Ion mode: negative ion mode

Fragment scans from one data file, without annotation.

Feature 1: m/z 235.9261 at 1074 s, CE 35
101.9405	27
124.0067	2
145.9304	100
146.9326	1
166.9239	1
175.0760	7
178.0504	4
193.0867	84
207.9805	1
212.9858	3

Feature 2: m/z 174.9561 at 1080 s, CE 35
130.9164	100
146.9184	3
147.0238	3

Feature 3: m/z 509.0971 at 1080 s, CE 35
332.1184	7
333.2068	6
334.1655	5
389.7695	6
411.1289	100
412.1324	15
435.0037	7
440.8285	4
463.0915	8
464.0403	10

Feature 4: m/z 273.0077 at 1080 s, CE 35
193.0223	100
193.9770	2
194.0165	2
228.9846	17

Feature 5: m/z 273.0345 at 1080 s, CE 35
193.0371	100
193.9701	3
194.0803	3
229.0086	17

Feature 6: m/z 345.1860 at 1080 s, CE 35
113.0322	100
129.0286	28
157.0263	58
175.0383	33
193.0508	45
221.1001	66
269.1622	27
285.1589	40
308.9351	16
327.1728	89

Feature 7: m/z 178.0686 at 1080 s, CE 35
134.0071	100
134.0115	31
135.0017	1

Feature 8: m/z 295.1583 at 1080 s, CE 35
127.0633	12
128.0472	2
145.0755	100
146.0789	4
164.9425	7
227.1503	3
235.9984	7
239.0222	4
251.0234	23
277.1458	18

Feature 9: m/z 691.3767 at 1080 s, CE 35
237.1337	3
281.1600	3
325.1865	2
345.1546	4
555.1506	2
603.3220	3
644.9810	3
645.0417	2
647.3481	4
691.3748	100

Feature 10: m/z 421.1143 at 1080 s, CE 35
113.0238	4
175.0242	11
201.0915	7
245.0486	2
245.0795	7
352.8530	4
376.1607	1
377.1236	100
377.8505	1
378.1270	14

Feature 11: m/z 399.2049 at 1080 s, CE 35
129.0322	3
175.0421	2
177.0579	100
177.1460	23
178.0614	5
193.0549	3
195.0702	7
221.1406	5
223.1176	9
230.0210	3

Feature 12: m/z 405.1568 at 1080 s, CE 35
113.0341	47
175.0404	100
193.0530	7
229.1078	48
229.1653	26
230.1118	6
345.1861	7
387.1438	26
387.2012	5
388.1475	5

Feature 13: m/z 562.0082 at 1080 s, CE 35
209.8922	21
385.9756	64
386.9830	53
427.9856	23
464.0400	100
465.0449	36
495.2226	33
517.0634	17
518.0178	67
543.9972	18

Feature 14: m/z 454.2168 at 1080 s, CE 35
175.0434	55
234.1741	100
235.1777	12
278.1677	11
279.1522	45
387.2055	9
387.2404	60
408.9620	6
409.1301	6
410.2226	10

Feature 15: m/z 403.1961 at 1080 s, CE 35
165.1409	9
175.0382	13
227.1473	40
323.0358	38
341.1895	19
345.1848	21
359.2017	100
360.2051	16
385.1833	66
386.1869	10

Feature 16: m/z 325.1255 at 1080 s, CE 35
95.0241	9
113.0366	100
149.0764	25
175.0429	57
199.1179	11
265.0661	27
267.1481	17
278.8809	10
279.8844	19
281.0986	19

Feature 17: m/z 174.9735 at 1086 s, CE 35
130.8753	100
146.9489	2
146.9627	2

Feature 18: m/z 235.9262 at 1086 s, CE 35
101.9406	28
108.0451	27
116.9276	1
128.0713	12
145.9304	100
178.0505	6
222.0530	3

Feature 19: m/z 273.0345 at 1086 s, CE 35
193.0494	100
193.9861	2
194.0358	3
228.9966	17

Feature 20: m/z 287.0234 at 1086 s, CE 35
207.0445	100
208.0605	10
269.1924	1

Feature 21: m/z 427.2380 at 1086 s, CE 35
175.0414	27
193.0537	24
251.0928	100
251.1159	16
251.1530	23
251.1893	67
261.9728	20
359.9044	23
367.2109	75
409.2249	64

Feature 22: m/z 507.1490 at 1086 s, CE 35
175.0245	1
301.0691	3
316.0925	26
317.0959	4
331.1160	100
332.1193	12
475.1217	1
492.1245	1

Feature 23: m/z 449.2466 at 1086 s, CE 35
175.0430	10
193.0554	11
193.1796	4
255.1861	9
273.1038	7
273.1983	100
274.2018	11
387.2404	9
431.2340	53
432.2379	8

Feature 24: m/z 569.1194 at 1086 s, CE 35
393.0872	3
449.2021	17
471.1839	9
491.0864	16
500.7403	3
501.7995	4
509.0965	5
523.1127	100
524.1163	17
541.1228	5

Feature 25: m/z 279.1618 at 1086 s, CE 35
108.0556	5
170.0983	1
200.0906	1
212.0224	1
237.1467	100
238.1507	11

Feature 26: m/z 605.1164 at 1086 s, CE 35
309.1338	2
429.0830	4
485.1657	100
486.1692	17
507.1475	47
508.1511	8
531.9716	2
538.0770	8
546.9587	2
560.0599	3

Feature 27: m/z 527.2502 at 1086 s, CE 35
319.1907	100
320.1941	15
351.2171	23
352.2203	3
361.2015	1
481.2435	48
482.0478	1
482.2468	6

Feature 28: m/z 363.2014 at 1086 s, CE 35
113.0357	73
175.0421	62
187.1524	100
188.1559	8
193.0543	64
234.9970	4
295.0179	14
317.1126	17
317.2064	5
344.8976	7

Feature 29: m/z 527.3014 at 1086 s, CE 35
319.2235	100
320.2272	18
351.2527	43
352.2562	7
361.2379	1
481.2907	45
482.2943	7

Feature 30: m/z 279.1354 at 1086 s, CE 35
108.0564	1
237.0740	100
238.0385	2
238.0560	2
238.1066	2
